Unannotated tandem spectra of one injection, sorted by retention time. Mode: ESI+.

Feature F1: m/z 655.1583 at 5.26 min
up to 15%: m/z 155.106 / 146.099 / 144.083 / 87.048 / 80.059
15 to 50%: m/z 177.119 / 124.086 / 102.072
over 50%: m/z 133.091 / 89.064

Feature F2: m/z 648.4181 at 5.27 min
up to 15%: m/z 166.098 / 73.032
15 to 50%: m/z 177.120 / 146.100 / 144.083 / 124.086 / 102.072 / 87.048
over 50%: m/z 133.092 / 89.064

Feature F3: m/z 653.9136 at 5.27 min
up to 15%: m/z 144.083 / 73.032
15 to 50%: m/z 177.120 / 146.100 / 124.086 / 102.072 / 87.048 / 80.058
over 50%: m/z 133.092 / 89.064

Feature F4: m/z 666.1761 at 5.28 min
up to 15%: m/z 146.099 / 144.082 / 87.048 / 80.058 / 73.032
15 to 50%: m/z 177.119 / 124.085 / 102.071
over 50%: m/z 133.091 / 89.063

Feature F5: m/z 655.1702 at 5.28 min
up to 15%: m/z 166.096 / 144.082 / 87.048 / 80.058
15 to 50%: m/z 177.119 / 146.099 / 124.085 / 102.071
over 50%: m/z 133.091 / 89.063

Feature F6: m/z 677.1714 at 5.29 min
up to 15%: m/z 166.095 / 80.058 / 73.032
15 to 50%: m/z 177.119 / 146.099 / 124.085 / 102.071 / 87.047
over 50%: m/z 133.091 / 89.063

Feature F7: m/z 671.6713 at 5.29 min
up to 15%: m/z 80.058 / 73.032
15 to 50%: m/z 177.118 / 166.095 / 146.099 / 144.083 / 124.085 / 102.072
over 50%: m/z 133.091 / 89.063

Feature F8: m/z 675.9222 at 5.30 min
up to 15%: m/z 144.082 / 87.048 / 80.058 / 73.032
15 to 50%: m/z 177.118 / 146.099 / 124.085 / 102.071
over 50%: m/z 133.091 / 89.063

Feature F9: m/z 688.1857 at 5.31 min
up to 15%: m/z 155.103 / 144.081 / 87.047 / 73.031
15 to 50%: m/z 177.117 / 146.099 / 124.084 / 102.071
over 50%: m/z 133.090 / 89.063

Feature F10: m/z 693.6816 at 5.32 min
up to 15%: m/z 188.108
15 to 50%: m/z 166.095 / 146.098 / 144.081 / 124.084 / 102.071 / 80.057
over 50%: m/z 177.118 / 133.090 / 89.063

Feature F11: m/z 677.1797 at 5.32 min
up to 15%: m/z 267.129 / 146.098 / 144.081 / 80.057
15 to 50%: m/z 177.117 / 166.094 / 124.084 / 102.071
over 50%: m/z 133.090 / 89.063

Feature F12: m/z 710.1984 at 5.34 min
up to 15%: m/z 221.144 / 155.103 / 144.081 / 87.047
15 to 50%: m/z 177.117 / 146.098 / 124.084 / 102.070
over 50%: m/z 133.090 / 89.063

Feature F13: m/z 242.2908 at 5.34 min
up to 15%: m/z 143.167 / 130.163
15 to 50%: m/z 186.227 / 184.211 / 100.115
over 50%: m/z 242.291 / 142.163

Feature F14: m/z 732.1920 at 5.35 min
up to 15%: m/z 166.094 / 155.104 / 144.081
15 to 50%: m/z 732.182 / 177.117 / 146.098 / 124.084 / 102.070
over 50%: m/z 133.090 / 89.063

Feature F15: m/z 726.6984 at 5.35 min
up to 15%: m/z 188.109 / 87.047
15 to 50%: m/z 166.095 / 146.098 / 144.080 / 124.084 / 102.071
over 50%: m/z 177.117 / 133.090 / 89.062

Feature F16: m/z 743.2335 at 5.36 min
up to 15%: m/z 221.149 / 166.098 / 144.084
15 to 50%: m/z 177.121 / 146.101 / 124.087 / 102.072 / 87.048
over 50%: m/z 133.092 / 89.064

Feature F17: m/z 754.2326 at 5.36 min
up to 15%: m/z 166.098 / 155.106 / 87.049
15 to 50%: m/z 146.101 / 144.084 / 124.087 / 102.073
over 50%: m/z 177.121 / 133.092 / 89.064

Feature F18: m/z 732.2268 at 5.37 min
up to 15%: m/z 166.098 / 155.107 / 144.084 / 87.048
15 to 50%: m/z 177.121 / 146.101 / 124.087 / 102.073
over 50%: m/z 133.092 / 89.064

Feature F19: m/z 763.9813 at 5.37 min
up to 15%: m/z 166.098 / 155.106 / 144.084 / 87.049
15 to 50%: m/z 177.121 / 146.101 / 124.087 / 102.073
over 50%: m/z 133.092 / 89.064

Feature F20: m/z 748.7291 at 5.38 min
up to 15%: m/z 221.148 / 188.111
15 to 50%: m/z 177.121 / 166.098 / 146.101 / 144.084 / 124.086 / 102.072
over 50%: m/z 133.092 / 89.064

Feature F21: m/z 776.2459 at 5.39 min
up to 15%: m/z 221.146 / 166.096 / 87.048
15 to 50%: m/z 177.119 / 146.099 / 144.083 / 124.086 / 102.072
over 50%: m/z 133.091 / 89.063

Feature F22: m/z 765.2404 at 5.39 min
up to 15%: m/z 221.147 / 155.105 / 144.082
15 to 50%: m/z 177.119 / 146.100 / 124.085 / 102.072 / 87.048
over 50%: m/z 133.091 / 89.063

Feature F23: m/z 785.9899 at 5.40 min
up to 15%: m/z 221.146 / 155.105 / 144.083 / 87.048
15 to 50%: m/z 177.119 / 146.099 / 124.085 / 102.071
over 50%: m/z 133.091 / 89.063

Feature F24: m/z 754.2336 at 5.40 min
up to 15%: m/z 221.146 / 144.082 / 80.058
15 to 50%: m/z 177.119 / 166.096 / 146.099 / 124.086 / 102.071 / 89.063
over 50%: m/z 133.091

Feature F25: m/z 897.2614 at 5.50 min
up to 15%: m/z 221.132 / 166.085 / 87.042
15 to 50%: m/z 146.090 / 144.073 / 124.077 / 102.065 / 89.057
over 50%: m/z 177.107 / 133.082

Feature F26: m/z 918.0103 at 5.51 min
up to 15%: m/z 144.073 / 87.041
15 to 50%: m/z 221.132 / 166.085 / 146.090 / 124.077 / 102.065
over 50%: m/z 177.107 / 133.082 / 89.057

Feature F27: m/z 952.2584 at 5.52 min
15 to 50%: m/z 221.125 / 188.092 / 166.080 / 146.085 / 144.068 / 124.073 / 102.062
over 50%: m/z 177.101 / 133.078 / 89.055

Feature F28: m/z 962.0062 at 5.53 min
up to 15%: m/z 188.091
15 to 50%: m/z 221.125 / 166.080 / 146.085 / 144.068 / 124.073 / 102.061 / 89.055
over 50%: m/z 177.101 / 133.078

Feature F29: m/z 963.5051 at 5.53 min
up to 15%: m/z 221.124 / 102.061
15 to 50%: m/z 188.092 / 177.101 / 166.080 / 146.085 / 144.069 / 124.073
over 50%: m/z 133.078 / 89.055

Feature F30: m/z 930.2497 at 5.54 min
up to 15%: m/z 131.062
15 to 50%: m/z 221.124 / 188.092 / 177.101 / 166.082 / 146.085 / 144.068 / 124.073 / 89.055
over 50%: m/z 133.078

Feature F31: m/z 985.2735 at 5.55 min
up to 15%: m/z 155.089
15 to 50%: m/z 221.124 / 166.079 / 146.084 / 144.067 / 124.073 / 102.061
over 50%: m/z 177.101 / 133.077 / 89.054

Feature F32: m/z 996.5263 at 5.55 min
up to 15%: m/z 87.039
15 to 50%: m/z 188.091 / 166.079 / 146.084 / 144.068 / 124.073 / 102.061 / 89.054
over 50%: m/z 177.100 / 133.077

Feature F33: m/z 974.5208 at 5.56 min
up to 15%: m/z 144.069
15 to 50%: m/z 221.124 / 188.091 / 166.078 / 146.085 / 124.072 / 102.060
over 50%: m/z 177.101 / 133.078 / 89.054

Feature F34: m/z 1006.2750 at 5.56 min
up to 15%: m/z 188.092 / 102.061
15 to 50%: m/z 221.123 / 166.080 / 146.085 / 144.067 / 124.073
over 50%: m/z 177.100 / 133.078 / 89.055

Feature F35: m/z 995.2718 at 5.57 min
up to 15%: m/z 210.104 / 144.068 / 102.061
15 to 50%: m/z 221.125 / 166.080 / 146.086 / 124.072 / 89.054
over 50%: m/z 177.101 / 133.077

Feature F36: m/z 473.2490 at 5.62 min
up to 15%: m/z 275.197 / 195.134 / 175.145 / 163.145 / 161.131 / 149.131 / 147.114 / 135.114
15 to 50%: m/z 358.278
over 50%: m/z 357.273

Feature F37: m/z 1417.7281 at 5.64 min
up to 15%: m/z 847.519 / 767.570 / 376.286 / 339.262
15 to 50%: m/z 375.282 / 358.275
over 50%: m/z 357.272

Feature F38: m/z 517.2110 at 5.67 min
up to 15%: m/z 517.212 / 269.128 / 237.108 / 197.075 / 181.079 / 137.056 / 123.078 / 123.039
15 to 50%: m/z 419.243
over 50%: m/z 142.936

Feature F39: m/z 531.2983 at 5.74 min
up to 15%: m/z 310.203 / 207.169 / 197.072 / 189.160 / 144.099 / 130.047 / 123.078
15 to 50%: m/z 85.027
over 50%: m/z 531.299 / 309.199

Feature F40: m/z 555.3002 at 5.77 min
up to 15%: m/z 493.185 / 395.219 / 123.039
15 to 50%: m/z 511.197 / 333.202 / 144.100 / 133.085 / 130.084 / 85.027
over 50%: m/z 555.300

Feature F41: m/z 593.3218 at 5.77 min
up to 15%: m/z 468.244 / 344.167 / 343.161 / 304.171 / 181.103 / 133.084 / 124.078 / 89.059
15 to 50%: m/z 303.165
over 50%: m/z 180.099

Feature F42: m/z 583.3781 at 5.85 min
up to 15%: m/z 487.417 / 209.078 / 146.137 / 133.087 / 128.108
15 to 50%: m/z 486.415
over 50%: m/z 485.410 / 145.134

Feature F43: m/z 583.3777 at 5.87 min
up to 15%: m/z 581.326 / 487.413 / 297.123 / 197.080 / 137.058 / 133.085 / 128.107
15 to 50%: m/z 486.413
over 50%: m/z 485.411 / 145.134

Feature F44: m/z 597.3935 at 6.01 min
up to 15%: m/z 595.312 / 501.431 / 443.400 / 426.371 / 209.078 / 160.152 / 142.122
15 to 50%: m/z 500.431
over 50%: m/z 499.426 / 159.149

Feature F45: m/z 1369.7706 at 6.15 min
up to 15%: m/z 718.586 / 717.581 / 699.572 / 361.300 / 341.285 / 323.274
15 to 50%: m/z 360.299
over 50%: m/z 359.295

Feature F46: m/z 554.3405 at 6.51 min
up to 15%: m/z 341.286 / 216.061 / 197.055 / 179.026 / 151.031 / 123.042
15 to 50%: m/z 554.341 / 214.064 / 198.049
over 50%: m/z 196.053

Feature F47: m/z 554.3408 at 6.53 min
up to 15%: m/z 554.340 / 216.062 / 209.078 / 197.049 / 181.084 / 151.033 / 123.043
15 to 50%: m/z 214.063 / 198.050
over 50%: m/z 196.053

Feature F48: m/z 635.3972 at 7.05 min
up to 15%: m/z 577.398 / 345.156 / 341.161 / 329.158 / 307.152 / 209.080 / 197.077 / 123.080 / 123.044
over 50%: m/z 635.402

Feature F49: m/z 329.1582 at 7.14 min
over 50%: m/z 312.327 / 255.121 / 197.079 / 183.067 / 137.097 / 123.081 / 121.101 / 121.063 / 109.101 / 107.087

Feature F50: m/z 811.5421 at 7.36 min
up to 15%: m/z 809.526 / 403.198 / 251.126 / 211.097 / 209.081 / 195.100 / 181.082 / 123.081 / 123.044
over 50%: m/z 811.542

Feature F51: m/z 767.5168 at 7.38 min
up to 15%: m/z 359.296 / 237.112 / 223.094 / 211.096 / 197.081 / 195.100 / 181.085 / 123.043 / 97.065
over 50%: m/z 767.517

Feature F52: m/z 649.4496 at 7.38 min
15 to 50%: m/z 592.411 / 329.158 / 209.079 / 197.078 / 181.084 / 139.073
over 50%: m/z 591.412 / 137.058 / 123.082 / 123.043

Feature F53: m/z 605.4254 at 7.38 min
up to 15%: m/z 603.313 / 548.390 / 547.384 / 433.263 / 415.252 / 329.157 / 327.147 / 197.078 / 123.042
over 50%: m/z 605.417

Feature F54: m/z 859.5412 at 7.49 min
up to 15%: m/z 857.432 / 255.125 / 223.096 / 211.094 / 197.078 / 181.085 / 137.058 / 123.083 / 123.042
over 50%: m/z 859.543

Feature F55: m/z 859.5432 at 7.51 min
up to 15%: m/z 311.147 / 281.137 / 237.112 / 211.095 / 209.080 / 195.100 / 181.085 / 137.058 / 123.042
over 50%: m/z 859.544

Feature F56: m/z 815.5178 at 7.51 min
up to 15%: m/z 813.394 / 253.105 / 237.111 / 211.097 / 209.078 / 195.103 / 181.084 / 137.058 / 123.043
over 50%: m/z 815.518

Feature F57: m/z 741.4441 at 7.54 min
up to 15%: m/z 738.512 / 683.437 / 385.186 / 267.125 / 209.080 / 197.080 / 195.102 / 137.057 / 123.043
over 50%: m/z 741.445

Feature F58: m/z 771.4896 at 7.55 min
up to 15%: m/z 255.120 / 237.109 / 223.096 / 221.116 / 209.078 / 181.084 / 137.059 / 123.079 / 123.044
over 50%: m/z 771.492

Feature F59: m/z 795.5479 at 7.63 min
up to 15%: m/z 403.199 / 397.186 / 237.115 / 211.097 / 195.101 / 165.092 / 137.059 / 123.081 / 123.042
over 50%: m/z 795.548

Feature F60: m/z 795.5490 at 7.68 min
up to 15%: m/z 271.119 / 255.120 / 237.114 / 209.078 / 197.079 / 195.099 / 181.085 / 137.060 / 123.043
over 50%: m/z 795.548

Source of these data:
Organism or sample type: Homo sapiens
MS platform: maXis
Study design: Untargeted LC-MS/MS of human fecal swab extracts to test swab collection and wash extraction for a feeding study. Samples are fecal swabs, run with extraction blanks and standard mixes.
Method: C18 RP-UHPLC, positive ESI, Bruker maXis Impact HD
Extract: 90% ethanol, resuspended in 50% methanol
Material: feces (swab extract)
Dataset: feeding study
Keywords: human, fecal, swab wash test
